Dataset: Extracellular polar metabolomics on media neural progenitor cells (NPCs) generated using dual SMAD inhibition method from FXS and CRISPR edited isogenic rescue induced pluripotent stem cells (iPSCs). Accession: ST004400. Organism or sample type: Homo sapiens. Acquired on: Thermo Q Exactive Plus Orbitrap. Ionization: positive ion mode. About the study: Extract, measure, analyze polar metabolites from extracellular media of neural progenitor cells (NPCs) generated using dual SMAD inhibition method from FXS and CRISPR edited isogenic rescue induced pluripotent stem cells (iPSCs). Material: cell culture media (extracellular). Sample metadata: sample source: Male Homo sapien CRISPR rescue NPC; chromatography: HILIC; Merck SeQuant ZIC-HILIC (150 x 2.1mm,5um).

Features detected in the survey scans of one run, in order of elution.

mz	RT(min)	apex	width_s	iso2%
586.697	2.19	1.0e5	14	-
784.488	2.19	9.6e4	52	-
528.329	2.19	9.2e4	10	-
352.233	2.19	7.4e4	7	-
148.116	2.19	6.0e4	13	-
738.447	2.22	5.2e5	12	-
652.411	2.22	4.6e5	13	-
692.406	2.22	4.5e5	10	-
760.460	2.22	3.8e5	12	-
258.242	2.22	3.5e5	10	-
272.258	2.22	3.3e5	10	-
542.336	2.22	2.2e5	14	-
557.011	2.22	2.2e5	9	-
804.486	2.22	1.8e5	14	-
826.498	2.22	1.6e5	9	-
512.985	2.22	1.5e5	13	-
511.327	2.22	1.0e5	35	-
498.310	2.22	1.0e5	12	-
271.178	2.22	8.6e4	7	-
615.713	2.22	8.5e4	9	-
747.484	2.22	8.3e4	22	-
665.419	2.22	7.8e4	17	-
577.366	2.22	7.5e4	33	-
584.356	2.24	4.8e5	12	-
288.253	2.24	4.0e5	20	19
540.330	2.24	2.5e5	13	-
571.686	2.24	1.6e5	16	-
360.201	2.24	1.3e5	7	-
518.818	2.24	8.2e4	12	-
172.133	2.24	6.4e4	16	-
516.301	2.26	4.3e5	10	-
586.362	2.26	1.5e5	17	-
527.995	2.26	1.4e5	16	-
335.130	2.26	7.9e4	10	-
562.343	2.29	4.5e5	16	-
244.190	2.29	3.7e5	9	-
472.275	2.29	3.0e5	12	-
304.248	2.29	2.3e5	12	-
607.372	2.29	1.6e5	16	-
266.172	2.29	1.1e5	7	-
